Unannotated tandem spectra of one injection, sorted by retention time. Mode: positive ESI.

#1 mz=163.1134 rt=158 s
MZ=137.054|INT=100
MZ=160.069|INT=88
MZ=140.059|INT=69
MZ=163.117|INT=37
MZ=128.054|INT=26
MZ=153.045|INT=17
MZ=93.009|INT=16
MZ=145.035|INT=16
MZ=141.056|INT=16
MZ=85.995|INT=15

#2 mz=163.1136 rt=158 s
MZ=163.114|INT=100
MZ=140.061|INT=62
MZ=160.069|INT=61
MZ=128.051|INT=48
MZ=149.065|INT=47
MZ=137.053|INT=45
MZ=107.048|INT=42
MZ=151.065|INT=40
MZ=151.165|INT=35
MZ=118.940|INT=31

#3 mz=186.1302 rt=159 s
MZ=163.114|INT=100
MZ=181.124|INT=36
MZ=75.020|INT=11
MZ=127.093|INT=10
MZ=107.050|INT=7
MZ=145.100|INT=7
MZ=79.018|INT=6
MZ=83.081|INT=6
MZ=165.114|INT=6
MZ=94.038|INT=5

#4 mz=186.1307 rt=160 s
MZ=163.113|INT=100
MZ=181.125|INT=46
MZ=186.132|INT=18
MZ=127.088|INT=9
MZ=145.100|INT=9
MZ=164.118|INT=8
MZ=79.016|INT=7
MZ=75.023|INT=6
MZ=77.002|INT=6
MZ=99.061|INT=5

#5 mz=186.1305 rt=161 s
MZ=163.113|INT=100
MZ=181.124|INT=46
MZ=186.128|INT=14
MZ=145.105|INT=13
MZ=164.113|INT=11
MZ=93.037|INT=10
MZ=127.097|INT=7
MZ=99.056|INT=6
MZ=144.042|INT=6
MZ=89.036|INT=5

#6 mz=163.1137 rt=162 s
MZ=163.113|INT=100
MZ=149.064|INT=69
MZ=140.057|INT=66
MZ=151.067|INT=52
MZ=137.052|INT=49
MZ=128.045|INT=47
MZ=160.067|INT=43
MZ=139.051|INT=35
MZ=130.048|INT=33
MZ=147.078|INT=29

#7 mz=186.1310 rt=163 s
MZ=163.116|INT=100
MZ=181.126|INT=42
MZ=186.133|INT=25
MZ=127.090|INT=14
MZ=145.103|INT=14
MZ=75.022|INT=14
MZ=93.032|INT=10
MZ=76.998|INT=9
MZ=182.121|INT=7
MZ=153.958|INT=6

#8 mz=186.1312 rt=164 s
MZ=163.114|INT=100
MZ=181.124|INT=22
MZ=186.132|INT=16
MZ=145.107|INT=13
MZ=79.017|INT=9
MZ=127.094|INT=9
MZ=112.025|INT=9
MZ=165.115|INT=8
MZ=107.050|INT=7
MZ=161.094|INT=7

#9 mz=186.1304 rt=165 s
MZ=163.113|INT=100
MZ=181.124|INT=37
MZ=186.132|INT=31
MZ=164.115|INT=17
MZ=145.105|INT=12
MZ=127.094|INT=10
MZ=182.126|INT=7
MZ=75.021|INT=6
MZ=107.046|INT=5
MZ=90.943|INT=5

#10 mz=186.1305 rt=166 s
MZ=163.113|INT=100
MZ=181.123|INT=22
MZ=186.129|INT=12
MZ=121.066|INT=10
MZ=75.018|INT=10
MZ=145.101|INT=7
MZ=183.131|INT=7
MZ=89.035|INT=7
MZ=164.118|INT=6
MZ=79.017|INT=5

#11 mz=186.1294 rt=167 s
MZ=163.113|INT=100
MZ=181.124|INT=23
MZ=145.102|INT=13
MZ=127.093|INT=9
MZ=75.019|INT=7
MZ=93.030|INT=5
MZ=151.078|INT=5
MZ=164.116|INT=5
MZ=182.129|INT=4
MZ=107.049|INT=4

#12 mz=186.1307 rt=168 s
MZ=163.114|INT=100
MZ=181.125|INT=32
MZ=186.130|INT=24
MZ=127.095|INT=11
MZ=145.108|INT=9
MZ=164.116|INT=8
MZ=75.021|INT=6
MZ=165.110|INT=5
MZ=181.948|INT=5
MZ=182.117|INT=4

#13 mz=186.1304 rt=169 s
MZ=163.115|INT=100
MZ=181.127|INT=38
MZ=145.104|INT=16
MZ=127.090|INT=15
MZ=164.118|INT=6
MZ=75.024|INT=5
MZ=159.965|INT=5
MZ=121.068|INT=5
MZ=181.011|INT=5
MZ=93.037|INT=4

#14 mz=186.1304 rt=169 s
MZ=163.114|INT=100
MZ=181.126|INT=50
MZ=186.131|INT=21
MZ=93.032|INT=17
MZ=145.101|INT=13
MZ=75.021|INT=12
MZ=164.115|INT=12
MZ=127.089|INT=8
MZ=117.073|INT=8
MZ=79.017|INT=7

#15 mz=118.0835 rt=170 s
MZ=118.085|INT=100
MZ=78.983|INT=13
MZ=93.026|INT=7

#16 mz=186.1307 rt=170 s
MZ=163.115|INT=100
MZ=181.125|INT=46
MZ=127.093|INT=17
MZ=75.021|INT=11
MZ=164.118|INT=11
MZ=145.102|INT=10
MZ=107.049|INT=6
MZ=79.019|INT=6
MZ=186.128|INT=6
MZ=163.008|INT=5

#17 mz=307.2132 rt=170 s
MZ=307.212|INT=100
MZ=171.014|INT=38
MZ=223.120|INT=23
MZ=155.018|INT=13
MZ=153.004|INT=10
MZ=239.111|INT=10
MZ=225.113|INT=9
MZ=193.156|INT=7
MZ=143.041|INT=6
MZ=305.198|INT=6

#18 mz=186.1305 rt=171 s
MZ=163.114|INT=100
MZ=181.122|INT=44
MZ=145.104|INT=26
MZ=127.090|INT=20
MZ=164.116|INT=15
MZ=79.016|INT=10
MZ=93.033|INT=9
MZ=95.012|INT=8
MZ=121.065|INT=7
MZ=107.048|INT=6

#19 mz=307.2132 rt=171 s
MZ=307.213|INT=100
MZ=171.012|INT=16
MZ=223.117|INT=15
MZ=153.005|INT=13
MZ=137.006|INT=12
MZ=239.115|INT=9
MZ=155.017|INT=9
MZ=172.015|INT=5
MZ=221.098|INT=4
MZ=305.197|INT=4

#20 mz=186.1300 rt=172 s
MZ=163.114|INT=100
MZ=181.125|INT=39
MZ=145.101|INT=15
MZ=186.132|INT=13
MZ=164.117|INT=10
MZ=127.089|INT=10
MZ=79.017|INT=9
MZ=93.034|INT=7
MZ=75.020|INT=5
MZ=107.048|INT=4

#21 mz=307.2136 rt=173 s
MZ=307.214|INT=100
MZ=171.010|INT=32
MZ=121.010|INT=18
MZ=155.015|INT=14
MZ=239.110|INT=14
MZ=223.120|INT=10
MZ=173.013|INT=10
MZ=153.006|INT=10
MZ=172.010|INT=8
MZ=156.067|INT=7

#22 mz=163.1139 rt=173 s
MZ=137.052|INT=100
MZ=163.117|INT=80
MZ=149.062|INT=66
MZ=101.030|INT=45
MZ=79.019|INT=42
MZ=93.029|INT=42
MZ=85.999|INT=35
MZ=140.055|INT=35
MZ=133.983|INT=32
MZ=95.000|INT=31

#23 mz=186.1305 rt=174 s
MZ=163.114|INT=100
MZ=181.126|INT=34
MZ=127.093|INT=17
MZ=186.131|INT=17
MZ=93.035|INT=13
MZ=145.101|INT=9
MZ=75.018|INT=8
MZ=163.048|INT=5
MZ=107.050|INT=5
MZ=147.104|INT=4

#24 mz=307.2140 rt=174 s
MZ=307.213|INT=100
MZ=171.013|INT=37
MZ=223.121|INT=20
MZ=153.002|INT=16
MZ=155.018|INT=13
MZ=137.004|INT=12
MZ=221.095|INT=12
MZ=165.065|INT=10
MZ=239.111|INT=7
MZ=172.012|INT=7

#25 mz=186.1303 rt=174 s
MZ=163.115|INT=100
MZ=181.124|INT=41
MZ=145.101|INT=31
MZ=127.093|INT=15
MZ=75.021|INT=12
MZ=186.130|INT=9
MZ=164.115|INT=7
MZ=99.069|INT=6
MZ=121.070|INT=5
MZ=182.126|INT=5

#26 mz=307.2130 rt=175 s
MZ=307.214|INT=100
MZ=171.012|INT=41
MZ=153.002|INT=30
MZ=223.117|INT=20
MZ=155.019|INT=20
MZ=239.114|INT=19
MZ=139.023|INT=17
MZ=290.203|INT=12
MZ=137.008|INT=10
MZ=289.198|INT=9

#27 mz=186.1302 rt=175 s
MZ=163.113|INT=100
MZ=181.124|INT=49
MZ=127.091|INT=35
MZ=186.130|INT=26
MZ=145.103|INT=22
MZ=75.020|INT=15
MZ=164.117|INT=13
MZ=93.035|INT=8
MZ=107.048|INT=8
MZ=126.993|INT=5

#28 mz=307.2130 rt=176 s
MZ=307.213|INT=100
MZ=171.013|INT=41
MZ=137.009|INT=34
MZ=153.002|INT=19
MZ=223.120|INT=19
MZ=239.115|INT=16
MZ=121.012|INT=15
MZ=155.019|INT=12
MZ=305.197|INT=8
MZ=172.013|INT=8

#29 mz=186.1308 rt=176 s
MZ=163.114|INT=100
MZ=186.130|INT=36
MZ=181.123|INT=24
MZ=164.115|INT=11
MZ=145.102|INT=9
MZ=89.037|INT=7
MZ=127.091|INT=6
MZ=182.126|INT=5
MZ=107.049|INT=5
MZ=139.072|INT=4

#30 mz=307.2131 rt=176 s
MZ=307.212|INT=100
MZ=171.012|INT=55
MZ=223.119|INT=41
MZ=153.004|INT=32
MZ=137.008|INT=22
MZ=155.019|INT=19
MZ=239.114|INT=18
MZ=121.011|INT=11
MZ=289.195|INT=8
MZ=173.018|INT=7

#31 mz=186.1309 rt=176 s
MZ=163.115|INT=100
MZ=181.124|INT=54
MZ=186.128|INT=20
MZ=145.101|INT=15
MZ=93.034|INT=8
MZ=127.091|INT=7
MZ=79.016|INT=5
MZ=75.022|INT=5
MZ=143.086|INT=4
MZ=90.036|INT=4

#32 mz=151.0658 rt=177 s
MZ=109.017|INT=100
MZ=136.027|INT=94
MZ=140.055|INT=91
MZ=137.055|INT=74
MZ=146.995|INT=71

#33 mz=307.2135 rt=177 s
MZ=307.216|INT=100
MZ=223.122|INT=33
MZ=171.011|INT=33
MZ=153.000|INT=12
MZ=173.008|INT=9
MZ=121.011|INT=8
MZ=289.201|INT=8
MZ=155.020|INT=7
MZ=224.113|INT=7
MZ=240.116|INT=7

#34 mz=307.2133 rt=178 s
MZ=307.211|INT=100
MZ=171.015|INT=55
MZ=239.114|INT=29
MZ=223.118|INT=28
MZ=137.003|INT=16
MZ=205.107|INT=15
MZ=155.017|INT=12
MZ=254.002|INT=10
MZ=121.010|INT=8
MZ=75.024|INT=8

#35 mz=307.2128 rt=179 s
MZ=307.212|INT=100
MZ=171.013|INT=54
MZ=153.001|INT=47
MZ=155.019|INT=26
MZ=137.005|INT=18
MZ=240.119|INT=16
MZ=223.118|INT=16
MZ=205.106|INT=9
MZ=121.012|INT=9
MZ=239.101|INT=8

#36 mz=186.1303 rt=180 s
MZ=163.113|INT=100
MZ=181.126|INT=56
MZ=186.131|INT=34
MZ=75.021|INT=16
MZ=164.116|INT=12
MZ=145.106|INT=12
MZ=127.090|INT=11
MZ=165.114|INT=8
MZ=113.025|INT=4
MZ=163.077|INT=4

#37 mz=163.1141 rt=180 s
MZ=149.064|INT=100
MZ=163.117|INT=89
MZ=128.050|INT=76
MZ=137.053|INT=71
MZ=145.105|INT=41
MZ=121.065|INT=25
MZ=160.074|INT=25
MZ=86.001|INT=24
MZ=107.026|INT=24
MZ=102.031|INT=23

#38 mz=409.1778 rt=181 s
MZ=265.082|INT=100
MZ=283.094|INT=44
MZ=162.974|INT=17
MZ=266.080|INT=17
MZ=176.077|INT=16
MZ=368.198|INT=16
MZ=159.001|INT=13
MZ=316.070|INT=13
MZ=396.240|INT=13
MZ=311.077|INT=12

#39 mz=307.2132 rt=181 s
MZ=307.214|INT=100
MZ=171.012|INT=90
MZ=153.003|INT=43
MZ=223.118|INT=35
MZ=121.010|INT=20
MZ=239.115|INT=16
MZ=155.019|INT=16
MZ=224.111|INT=15
MZ=173.009|INT=14
MZ=137.004|INT=11

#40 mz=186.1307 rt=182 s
MZ=163.114|INT=100
MZ=181.125|INT=43
MZ=145.103|INT=29
MZ=127.091|INT=17
MZ=164.118|INT=15
MZ=186.128|INT=12
MZ=75.019|INT=11
MZ=146.128|INT=5
MZ=181.089|INT=5
MZ=183.120|INT=5

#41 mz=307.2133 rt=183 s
MZ=307.213|INT=100
MZ=223.119|INT=32
MZ=171.014|INT=31
MZ=239.118|INT=21
MZ=137.003|INT=19
MZ=224.119|INT=11
MZ=152.999|INT=10
MZ=121.008|INT=9
MZ=122.013|INT=8
MZ=156.017|INT=8

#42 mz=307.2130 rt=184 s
MZ=307.212|INT=100
MZ=171.015|INT=58
MZ=153.000|INT=23
MZ=155.016|INT=22
MZ=223.119|INT=20
MZ=239.113|INT=20
MZ=121.013|INT=13
MZ=137.007|INT=11
MZ=173.007|INT=9
MZ=156.020|INT=8

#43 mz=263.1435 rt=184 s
MZ=200.097|INT=100
MZ=191.091|INT=18
MZ=209.103|INT=10
MZ=263.145|INT=10
MZ=201.105|INT=10
MZ=202.094|INT=9
MZ=116.007|INT=9
MZ=158.050|INT=9
MZ=123.999|INT=7
MZ=241.093|INT=7

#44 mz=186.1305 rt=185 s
MZ=163.114|INT=100
MZ=181.125|INT=63
MZ=145.103|INT=30
MZ=186.130|INT=25
MZ=127.086|INT=17
MZ=182.124|INT=16
MZ=99.059|INT=11
MZ=164.120|INT=9
MZ=79.016|INT=9
MZ=146.114|INT=8

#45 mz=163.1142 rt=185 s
MZ=149.063|INT=100
MZ=163.112|INT=90
MZ=128.048|INT=41
MZ=137.051|INT=30
MZ=127.091|INT=27
MZ=151.066|INT=24
MZ=160.071|INT=24
MZ=140.058|INT=21
MZ=118.026|INT=20
MZ=131.055|INT=14

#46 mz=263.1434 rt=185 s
MZ=200.100|INT=100
MZ=263.146|INT=31
MZ=158.050|INT=16
MZ=191.097|INT=14
MZ=168.054|INT=6
MZ=149.038|INT=6
MZ=124.002|INT=5
MZ=205.008|INT=5
MZ=107.000|INT=5
MZ=231.087|INT=5

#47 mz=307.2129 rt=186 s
MZ=171.013|INT=100
MZ=307.212|INT=96
MZ=153.000|INT=30
MZ=121.012|INT=29
MZ=223.119|INT=25
MZ=239.114|INT=23
MZ=137.004|INT=21
MZ=155.020|INT=16
MZ=243.101|INT=9
MZ=122.012|INT=8

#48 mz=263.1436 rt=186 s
MZ=200.099|INT=100
MZ=263.143|INT=30
MZ=191.095|INT=28
MZ=158.050|INT=20
MZ=201.099|INT=14
MZ=209.106|INT=10
MZ=167.059|INT=10
MZ=116.000|INT=9
MZ=252.118|INT=8
MZ=255.093|INT=8

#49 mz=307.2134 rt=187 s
MZ=307.213|INT=100
MZ=171.013|INT=61
MZ=137.008|INT=35
MZ=155.019|INT=33
MZ=153.002|INT=31
MZ=223.118|INT=26
MZ=239.107|INT=11
MZ=118.993|INT=11
MZ=172.016|INT=10
MZ=121.011|INT=8

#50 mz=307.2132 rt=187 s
MZ=307.215|INT=100
MZ=171.013|INT=50
MZ=223.117|INT=36
MZ=153.003|INT=21
MZ=137.007|INT=20
MZ=239.112|INT=14
MZ=305.157|INT=10
MZ=173.018|INT=8
MZ=189.025|INT=8
MZ=240.112|INT=8

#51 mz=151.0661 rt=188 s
MZ=137.057|INT=100
MZ=140.055|INT=89
MZ=149.070|INT=77
MZ=139.067|INT=49
MZ=136.993|INT=48
MZ=148.076|INT=42
MZ=129.047|INT=40
MZ=107.083|INT=37
MZ=109.068|INT=37
MZ=128.048|INT=37

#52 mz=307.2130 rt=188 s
MZ=171.014|INT=100
MZ=307.212|INT=70
MZ=223.117|INT=47
MZ=121.010|INT=35
MZ=153.002|INT=20
MZ=137.005|INT=20
MZ=155.014|INT=16
MZ=156.065|INT=13
MZ=224.127|INT=12
MZ=274.187|INT=10

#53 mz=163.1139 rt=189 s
MZ=163.115|INT=100
MZ=149.064|INT=72
MZ=137.055|INT=67
MZ=140.057|INT=52
MZ=107.047|INT=39
MZ=128.050|INT=39
MZ=151.065|INT=38
MZ=107.013|INT=23
MZ=160.068|INT=20
MZ=131.055|INT=19

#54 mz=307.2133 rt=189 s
MZ=307.218|INT=100
MZ=171.012|INT=88
MZ=223.118|INT=29
MZ=137.006|INT=28
MZ=153.004|INT=25
MZ=155.018|INT=19
MZ=121.013|INT=15
MZ=239.113|INT=12
MZ=200.101|INT=9
MZ=172.010|INT=8

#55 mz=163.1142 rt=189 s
MZ=163.113|INT=100
MZ=137.055|INT=70
MZ=151.066|INT=54
MZ=149.064|INT=52
MZ=140.060|INT=31
MZ=145.105|INT=30
MZ=160.070|INT=28
MZ=79.016|INT=24
MZ=109.017|INT=24
MZ=93.035|INT=21

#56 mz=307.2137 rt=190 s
MZ=307.212|INT=100
MZ=223.118|INT=49
MZ=137.004|INT=18
MZ=239.115|INT=18
MZ=171.011|INT=15
MZ=153.002|INT=15
MZ=121.013|INT=14
MZ=155.015|INT=12
MZ=289.200|INT=9
MZ=237.083|INT=6

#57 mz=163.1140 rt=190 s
MZ=137.054|INT=100
MZ=163.115|INT=81
MZ=149.065|INT=58
MZ=140.056|INT=52
MZ=151.067|INT=44
MZ=160.073|INT=29
MZ=145.100|INT=25
MZ=128.050|INT=21
MZ=79.017|INT=20
MZ=152.067|INT=20

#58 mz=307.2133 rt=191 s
MZ=307.213|INT=100
MZ=171.012|INT=52
MZ=155.018|INT=35
MZ=239.114|INT=28
MZ=152.999|INT=17
MZ=223.122|INT=17
MZ=137.008|INT=14
MZ=121.011|INT=14
MZ=240.121|INT=9
MZ=172.015|INT=8

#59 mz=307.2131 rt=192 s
MZ=307.214|INT=100
MZ=171.014|INT=33
MZ=153.001|INT=23
MZ=223.117|INT=20
MZ=137.006|INT=17
MZ=155.019|INT=16
MZ=239.112|INT=11
MZ=121.010|INT=11
MZ=224.124|INT=9
MZ=217.075|INT=5

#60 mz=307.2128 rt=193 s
MZ=307.213|INT=100
MZ=171.014|INT=80
MZ=137.008|INT=29
MZ=121.011|INT=27
MZ=223.120|INT=27
MZ=153.002|INT=18
MZ=155.015|INT=18
MZ=239.114|INT=17
MZ=290.198|INT=13
MZ=173.011|INT=11

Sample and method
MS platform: maXis 4G
Sample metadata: run type: blank
Title: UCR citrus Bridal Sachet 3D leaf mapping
